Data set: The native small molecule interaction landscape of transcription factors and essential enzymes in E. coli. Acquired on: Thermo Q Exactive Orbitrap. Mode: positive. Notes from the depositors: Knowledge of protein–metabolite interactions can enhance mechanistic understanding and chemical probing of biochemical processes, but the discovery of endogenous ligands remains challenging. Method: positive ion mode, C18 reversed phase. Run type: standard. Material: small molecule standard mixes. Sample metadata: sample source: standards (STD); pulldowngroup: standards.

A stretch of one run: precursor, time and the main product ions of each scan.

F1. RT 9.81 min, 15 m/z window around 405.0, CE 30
mz: 80.948, int: 1.00
mz: 64.978, int: 0.45
mz: 399.354, int: 0.43
mz: 107.053, int: 0.39
mz: 399.307, int: 0.35
mz: 57.071, int: 0.32
mz: 90.977, int: 0.31
mz: 82.945, int: 0.29
mz: 81.071, int: 0.29
mz: 89.060, int: 0.26
mz: 93.037, int: 0.24
mz: 109.102, int: 0.24
mz: 71.086, int: 0.23
mz: 95.086, int: 0.23
mz: 69.071, int: 0.23
mz: 195.123, int: 0.22
mz: 67.055, int: 0.22
mz: 55.055, int: 0.21

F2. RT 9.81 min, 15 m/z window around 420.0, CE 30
mz: 119.086, int: 1.00
mz: 71.086, int: 0.74
mz: 149.023, int: 0.73
mz: 85.102, int: 0.50
mz: 57.071, int: 0.48
mz: 237.079, int: 0.33
mz: 80.948, int: 0.29
mz: 64.978, int: 0.20
mz: 89.060, int: 0.19
mz: 413.267, int: 0.19
mz: 417.342, int: 0.18
mz: 90.977, int: 0.15
mz: 69.071, int: 0.15
mz: 127.148, int: 0.14
mz: 239.149, int: 0.14
mz: 95.086, int: 0.14
mz: 93.037, int: 0.13
mz: 133.086, int: 0.10

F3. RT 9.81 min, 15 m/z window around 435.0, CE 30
mz: 90.977, int: 1.00
mz: 80.948, int: 0.88
mz: 89.060, int: 0.70
mz: 239.148, int: 0.49
mz: 237.079, int: 0.43
mz: 64.978, int: 0.43
mz: 429.314, int: 0.34
mz: 69.071, int: 0.32
mz: 57.071, int: 0.31
mz: 226.951, int: 0.26
mz: 133.086, int: 0.26
mz: 71.086, int: 0.25
mz: 313.274, int: 0.24
mz: 95.086, int: 0.23
mz: 109.101, int: 0.20
mz: 158.964, int: 0.18
mz: 82.945, int: 0.17
mz: 67.055, int: 0.17

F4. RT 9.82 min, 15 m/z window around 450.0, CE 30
mz: 80.948, int: 1.00
mz: 89.060, int: 0.88
mz: 428.133, int: 0.88
mz: 443.329, int: 0.72
mz: 64.978, int: 0.66
mz: 149.023, int: 0.65
mz: 445.156, int: 0.65
mz: 239.148, int: 0.62
mz: 90.977, int: 0.45
mz: 133.086, int: 0.43
mz: 59.061, int: 0.42
mz: 57.071, int: 0.42
mz: 69.071, int: 0.36
mz: 95.086, int: 0.32
mz: 71.086, int: 0.31
mz: 444.338, int: 0.30
mz: 82.945, int: 0.28
mz: 321.817, int: 0.28

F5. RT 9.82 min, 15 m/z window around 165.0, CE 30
mz: 163.111, int: 1.00
mz: 132.959, int: 0.57
mz: 104.964, int: 0.31
mz: 122.974, int: 0.28
mz: 90.947, int: 0.27
mz: 157.018, int: 0.27
mz: 119.951, int: 0.24
mz: 109.065, int: 0.23
mz: 158.017, int: 0.23
mz: 123.080, int: 0.20
mz: 134.072, int: 0.19
mz: 163.039, int: 0.19
mz: 51.940, int: 0.19
mz: 89.070, int: 0.19
mz: 114.948, int: 0.16
mz: 150.969, int: 0.15
mz: 163.977, int: 0.15
mz: 146.974, int: 0.15

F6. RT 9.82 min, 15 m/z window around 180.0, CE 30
mz: 159.013, int: 1.00
mz: 132.959, int: 0.36
mz: 116.966, int: 0.34
mz: 163.977, int: 0.30
mz: 130.982, int: 0.30
mz: 51.941, int: 0.27
mz: 119.951, int: 0.26
mz: 177.956, int: 0.24
mz: 123.080, int: 0.19
mz: 102.948, int: 0.18
mz: 144.997, int: 0.16
mz: 67.935, int: 0.16
mz: 172.993, int: 0.15
mz: 178.107, int: 0.15
mz: 132.102, int: 0.15
mz: 160.014, int: 0.14
mz: 95.086, int: 0.14
mz: 173.078, int: 0.13

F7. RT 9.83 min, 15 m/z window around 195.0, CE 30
mz: 187.009, int: 1.00
mz: 156.998, int: 0.51
mz: 74.097, int: 0.39
mz: 69.071, int: 0.29
mz: 139.111, int: 0.23
mz: 172.993, int: 0.23
mz: 57.071, int: 0.20
mz: 95.086, int: 0.18
mz: 195.174, int: 0.15
mz: 132.102, int: 0.15
mz: 191.142, int: 0.14
mz: 89.060, int: 0.13
mz: 137.096, int: 0.13
mz: 109.101, int: 0.13
mz: 111.117, int: 0.13
mz: 55.055, int: 0.12
mz: 83.086, int: 0.12
mz: 81.070, int: 0.12

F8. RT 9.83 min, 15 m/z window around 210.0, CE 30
mz: 202.963, int: 1.00
mz: 201.024, int: 0.56
mz: 171.014, int: 0.37
mz: 186.969, int: 0.34
mz: 160.916, int: 0.27
mz: 187.008, int: 0.17
mz: 174.932, int: 0.11
mz: 188.948, int: 0.11
mz: 80.948, int: 0.11
mz: 175.904, int: 0.09
mz: 149.023, int: 0.08
mz: 141.000, int: 0.08
mz: 177.956, int: 0.07
mz: 202.024, int: 0.07
mz: 156.998, int: 0.07
mz: 192.961, int: 0.07
mz: 57.071, int: 0.07
mz: 95.049, int: 0.06

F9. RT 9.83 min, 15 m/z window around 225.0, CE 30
mz: 90.977, int: 1.00
mz: 215.040, int: 0.98
mz: 185.029, int: 0.64
mz: 224.128, int: 0.44
mz: 201.024, int: 0.33
mz: 171.014, int: 0.26
mz: 93.070, int: 0.25
mz: 95.049, int: 0.21
mz: 187.009, int: 0.19
mz: 141.000, int: 0.18
mz: 95.086, int: 0.17
mz: 57.071, int: 0.16
mz: 69.071, int: 0.15
mz: 165.055, int: 0.15
mz: 81.070, int: 0.14
mz: 217.019, int: 0.14
mz: 216.040, int: 0.13
mz: 109.101, int: 0.12

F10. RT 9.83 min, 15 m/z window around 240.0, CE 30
mz: 237.079, int: 1.00
mz: 223.063, int: 0.28
mz: 57.071, int: 0.23
mz: 226.893, int: 0.23
mz: 238.080, int: 0.20
mz: 201.024, int: 0.20
mz: 231.035, int: 0.19
mz: 58.066, int: 0.18
mz: 91.058, int: 0.15
mz: 81.070, int: 0.14
mz: 95.086, int: 0.13
mz: 171.014, int: 0.11
mz: 239.073, int: 0.11
mz: 237.146, int: 0.11
mz: 235.169, int: 0.10
mz: 73.047, int: 0.09
mz: 69.070, int: 0.09
mz: 51.941, int: 0.09

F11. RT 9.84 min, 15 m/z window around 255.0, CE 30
mz: 249.184, int: 1.00
mz: 218.867, int: 0.50
mz: 57.071, int: 0.49
mz: 215.040, int: 0.45
mz: 245.051, int: 0.43
mz: 95.086, int: 0.37
mz: 51.941, int: 0.35
mz: 90.977, int: 0.33
mz: 69.070, int: 0.32
mz: 81.070, int: 0.31
mz: 185.030, int: 0.31
mz: 251.126, int: 0.29
mz: 98.984, int: 0.27
mz: 109.101, int: 0.25
mz: 209.117, int: 0.25
mz: 71.086, int: 0.23
mz: 80.948, int: 0.22
mz: 83.086, int: 0.19

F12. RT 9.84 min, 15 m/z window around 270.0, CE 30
mz: 218.868, int: 1.00
mz: 57.071, int: 0.81
mz: 220.884, int: 0.74
mz: 51.941, int: 0.63
mz: 95.086, int: 0.45
mz: 88.076, int: 0.44
mz: 71.086, int: 0.40
mz: 219.874, int: 0.36
mz: 81.070, int: 0.34
mz: 236.878, int: 0.30
mz: 106.087, int: 0.30
mz: 67.935, int: 0.30
mz: 69.071, int: 0.29
mz: 109.101, int: 0.28
mz: 70.066, int: 0.25
mz: 67.055, int: 0.24
mz: 83.086, int: 0.24
mz: 72.938, int: 0.22

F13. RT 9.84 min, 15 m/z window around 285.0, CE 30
mz: 220.884, int: 1.00
mz: 218.868, int: 0.89
mz: 282.278, int: 0.66
mz: 102.948, int: 0.53
mz: 284.294, int: 0.38
mz: 57.071, int: 0.37
mz: 208.883, int: 0.37
mz: 51.941, int: 0.34
mz: 236.878, int: 0.30
mz: 95.086, int: 0.30
mz: 69.071, int: 0.28
mz: 72.938, int: 0.25
mz: 283.259, int: 0.25
mz: 81.070, int: 0.24
mz: 226.894, int: 0.24
mz: 219.872, int: 0.23
mz: 67.936, int: 0.23
mz: 83.086, int: 0.21

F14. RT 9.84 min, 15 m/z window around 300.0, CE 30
mz: 218.868, int: 1.00
mz: 90.977, int: 0.48
mz: 220.885, int: 0.43
mz: 236.878, int: 0.40
mz: 57.071, int: 0.40
mz: 268.903, int: 0.37
mz: 226.894, int: 0.35
mz: 51.941, int: 0.34
mz: 95.086, int: 0.31
mz: 80.948, int: 0.31
mz: 69.071, int: 0.30
mz: 219.871, int: 0.29
mz: 254.888, int: 0.24
mz: 109.101, int: 0.22
mz: 81.070, int: 0.21
mz: 71.086, int: 0.20
mz: 208.884, int: 0.19
mz: 276.874, int: 0.18

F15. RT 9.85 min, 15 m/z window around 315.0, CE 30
mz: 313.273, int: 1.00
mz: 57.071, int: 0.55
mz: 93.037, int: 0.49
mz: 91.058, int: 0.41
mz: 209.117, int: 0.39
mz: 71.086, int: 0.33
mz: 309.203, int: 0.33
mz: 237.112, int: 0.32
mz: 218.868, int: 0.29
mz: 310.308, int: 0.27
mz: 77.042, int: 0.26
mz: 95.086, int: 0.26
mz: 81.070, int: 0.25
mz: 69.071, int: 0.23
mz: 314.277, int: 0.22
mz: 311.098, int: 0.20
mz: 220.884, int: 0.20
mz: 83.086, int: 0.19

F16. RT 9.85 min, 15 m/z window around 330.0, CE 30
mz: 93.037, int: 1.00
mz: 325.292, int: 0.41
mz: 75.027, int: 0.27
mz: 326.295, int: 0.11
mz: 57.071, int: 0.08
mz: 218.868, int: 0.08
mz: 95.086, int: 0.08
mz: 330.335, int: 0.06
mz: 98.984, int: 0.05
mz: 81.070, int: 0.05
mz: 327.076, int: 0.05
mz: 80.948, int: 0.05
mz: 67.055, int: 0.04
mz: 95.034, int: 0.04
mz: 109.101, int: 0.04
mz: 313.272, int: 0.04
mz: 69.071, int: 0.04
mz: 71.086, int: 0.04

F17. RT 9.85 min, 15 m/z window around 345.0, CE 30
mz: 329.323, int: 1.00
mz: 93.037, int: 0.93
mz: 91.058, int: 0.65
mz: 77.042, int: 0.63
mz: 341.305, int: 0.51
mz: 57.071, int: 0.38
mz: 71.086, int: 0.32
mz: 330.326, int: 0.28
mz: 105.073, int: 0.25
mz: 75.027, int: 0.25
mz: 79.022, int: 0.20
mz: 81.070, int: 0.18
mz: 61.011, int: 0.17
mz: 83.086, int: 0.17
mz: 95.086, int: 0.17
mz: 69.070, int: 0.16
mz: 85.102, int: 0.16
mz: 97.102, int: 0.15

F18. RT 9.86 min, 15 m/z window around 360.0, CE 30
mz: 353.266, int: 1.00
mz: 93.037, int: 0.37
mz: 354.270, int: 0.27
mz: 57.071, int: 0.24
mz: 341.305, int: 0.17
mz: 90.977, int: 0.15
mz: 80.948, int: 0.14
mz: 95.086, int: 0.14
mz: 81.070, int: 0.14
mz: 323.277, int: 0.13
mz: 109.101, int: 0.13
mz: 107.053, int: 0.11
mz: 71.086, int: 0.11
mz: 355.274, int: 0.11
mz: 83.086, int: 0.10
mz: 67.055, int: 0.10
mz: 69.071, int: 0.09
mz: 358.367, int: 0.09

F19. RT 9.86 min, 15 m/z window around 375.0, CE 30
mz: 93.037, int: 1.00
mz: 80.948, int: 0.94
mz: 91.058, int: 0.80
mz: 57.071, int: 0.70
mz: 90.977, int: 0.62
mz: 64.978, int: 0.59
mz: 95.086, int: 0.56
mz: 109.101, int: 0.50
mz: 89.060, int: 0.45
mz: 81.070, int: 0.44
mz: 83.086, int: 0.41
mz: 368.334, int: 0.39
mz: 369.299, int: 0.34
mz: 69.071, int: 0.33
mz: 133.086, int: 0.32
mz: 55.055, int: 0.32
mz: 123.042, int: 0.32
mz: 167.055, int: 0.31

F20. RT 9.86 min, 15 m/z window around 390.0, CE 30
mz: 149.023, int: 1.00
mz: 197.201, int: 0.35
mz: 80.948, int: 0.28
mz: 71.086, int: 0.23
mz: 57.071, int: 0.21
mz: 377.355, int: 0.19
mz: 64.978, int: 0.19
mz: 69.070, int: 0.18
mz: 90.977, int: 0.17
mz: 95.086, int: 0.17
mz: 167.033, int: 0.15
mz: 195.122, int: 0.13
mz: 89.060, int: 0.13
mz: 109.101, int: 0.13
mz: 107.052, int: 0.12
mz: 81.070, int: 0.11
mz: 123.117, int: 0.09
mz: 83.086, int: 0.09

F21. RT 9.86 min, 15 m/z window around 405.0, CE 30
mz: 80.948, int: 1.00
mz: 399.303, int: 0.73
mz: 107.053, int: 0.70
mz: 57.071, int: 0.56
mz: 399.349, int: 0.55
mz: 64.978, int: 0.51
mz: 109.101, int: 0.45
mz: 93.037, int: 0.43
mz: 95.086, int: 0.42
mz: 89.060, int: 0.37
mz: 83.086, int: 0.36
mz: 81.070, int: 0.34
mz: 90.977, int: 0.34
mz: 69.070, int: 0.29
mz: 123.041, int: 0.29
mz: 195.123, int: 0.28
mz: 91.755, int: 0.27
mz: 71.086, int: 0.26

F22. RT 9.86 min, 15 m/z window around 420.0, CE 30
mz: 119.086, int: 1.00
mz: 149.023, int: 0.75
mz: 71.086, int: 0.65
mz: 85.102, int: 0.50
mz: 57.071, int: 0.42
mz: 237.079, int: 0.34
mz: 80.948, int: 0.32
mz: 89.060, int: 0.29
mz: 413.267, int: 0.18
mz: 64.978, int: 0.17
mz: 90.977, int: 0.15
mz: 93.037, int: 0.15
mz: 109.101, int: 0.14
mz: 82.945, int: 0.14
mz: 239.149, int: 0.13
mz: 95.086, int: 0.13
mz: 417.346, int: 0.11
mz: 127.148, int: 0.11

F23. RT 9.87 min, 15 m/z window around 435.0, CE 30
mz: 90.977, int: 1.00
mz: 80.948, int: 1.00
mz: 89.060, int: 0.87
mz: 239.149, int: 0.69
mz: 429.319, int: 0.53
mz: 237.079, int: 0.50
mz: 64.978, int: 0.50
mz: 133.086, int: 0.48
mz: 57.071, int: 0.45
mz: 95.086, int: 0.44
mz: 226.952, int: 0.39
mz: 69.070, int: 0.39
mz: 81.070, int: 0.35
mz: 71.086, int: 0.27
mz: 421.355, int: 0.25
mz: 109.102, int: 0.24
mz: 51.941, int: 0.24
mz: 82.945, int: 0.24

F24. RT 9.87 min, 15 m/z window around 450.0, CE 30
mz: 80.948, int: 1.00
mz: 428.134, int: 0.70
mz: 149.023, int: 0.69
mz: 89.060, int: 0.68
mz: 443.335, int: 0.62
mz: 90.977, int: 0.57
mz: 239.148, int: 0.56
mz: 69.070, int: 0.50
mz: 64.978, int: 0.47
mz: 57.071, int: 0.40
mz: 445.158, int: 0.39
mz: 71.086, int: 0.39
mz: 59.061, int: 0.38
mz: 91.058, int: 0.29
mz: 133.086, int: 0.29
mz: 444.338, int: 0.26
mz: 95.086, int: 0.25
mz: 82.945, int: 0.24

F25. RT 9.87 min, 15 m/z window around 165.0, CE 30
mz: 163.111, int: 1.00
mz: 132.958, int: 0.50
mz: 157.018, int: 0.26
mz: 104.964, int: 0.25
mz: 122.974, int: 0.25
mz: 90.948, int: 0.23
mz: 119.951, int: 0.23
mz: 158.017, int: 0.22
mz: 109.065, int: 0.22
mz: 163.039, int: 0.19
mz: 123.080, int: 0.19
mz: 51.940, int: 0.18
mz: 134.072, int: 0.17
mz: 89.071, int: 0.16
mz: 158.154, int: 0.16
mz: 81.069, int: 0.15
mz: 150.969, int: 0.15
mz: 72.937, int: 0.15

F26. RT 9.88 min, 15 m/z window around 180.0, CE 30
mz: 159.013, int: 1.00
mz: 132.959, int: 0.39
mz: 116.966, int: 0.35
mz: 163.977, int: 0.32
mz: 119.951, int: 0.29
mz: 130.982, int: 0.28
mz: 177.956, int: 0.26
mz: 51.941, int: 0.25
mz: 102.948, int: 0.22
mz: 123.080, int: 0.19
mz: 144.997, int: 0.18
mz: 67.936, int: 0.17
mz: 73.029, int: 0.15
mz: 178.107, int: 0.15
mz: 132.102, int: 0.14
mz: 149.023, int: 0.14
mz: 160.014, int: 0.13
mz: 114.948, int: 0.13

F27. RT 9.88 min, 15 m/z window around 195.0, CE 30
mz: 187.009, int: 1.00
mz: 156.998, int: 0.52
mz: 74.097, int: 0.36
mz: 172.993, int: 0.25
mz: 69.071, int: 0.23
mz: 139.112, int: 0.20
mz: 57.071, int: 0.19
mz: 95.086, int: 0.18
mz: 132.102, int: 0.17
mz: 195.174, int: 0.16
mz: 81.070, int: 0.16
mz: 107.086, int: 0.14
mz: 188.008, int: 0.13
mz: 121.101, int: 0.13
mz: 109.101, int: 0.13
mz: 89.060, int: 0.13
mz: 111.117, int: 0.13
mz: 191.142, int: 0.12

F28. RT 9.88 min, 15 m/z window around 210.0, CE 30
mz: 202.963, int: 1.00
mz: 201.024, int: 0.61
mz: 171.014, int: 0.38
mz: 186.969, int: 0.34
mz: 160.917, int: 0.25
mz: 187.008, int: 0.18
mz: 188.948, int: 0.13
mz: 80.948, int: 0.12
mz: 174.932, int: 0.10
mz: 175.903, int: 0.09
mz: 149.023, int: 0.09
mz: 192.962, int: 0.08
mz: 141.000, int: 0.08
mz: 156.998, int: 0.08
mz: 209.117, int: 0.07
mz: 202.025, int: 0.07
mz: 177.956, int: 0.07
mz: 209.153, int: 0.06

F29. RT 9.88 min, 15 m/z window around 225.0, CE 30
mz: 215.040, int: 1.00
mz: 90.977, int: 0.81
mz: 185.029, int: 0.67
mz: 224.128, int: 0.47
mz: 201.024, int: 0.37
mz: 93.070, int: 0.28
mz: 171.014, int: 0.26
mz: 187.009, int: 0.25
mz: 95.050, int: 0.21
mz: 95.086, int: 0.19
mz: 81.070, int: 0.19
mz: 165.055, int: 0.17
mz: 141.000, int: 0.17
mz: 57.071, int: 0.15
mz: 217.019, int: 0.15
mz: 219.046, int: 0.14
mz: 109.101, int: 0.14
mz: 69.070, int: 0.13

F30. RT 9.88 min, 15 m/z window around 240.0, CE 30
mz: 237.079, int: 1.00
mz: 223.063, int: 0.23
mz: 201.024, int: 0.23
mz: 238.080, int: 0.22
mz: 226.893, int: 0.21
mz: 57.071, int: 0.20
mz: 231.035, int: 0.20
mz: 91.058, int: 0.15
mz: 58.066, int: 0.15
mz: 95.086, int: 0.12
mz: 81.070, int: 0.11
mz: 237.146, int: 0.10
mz: 239.074, int: 0.10
mz: 218.868, int: 0.09
mz: 235.168, int: 0.09
mz: 171.013, int: 0.09
mz: 51.941, int: 0.08
mz: 208.883, int: 0.08
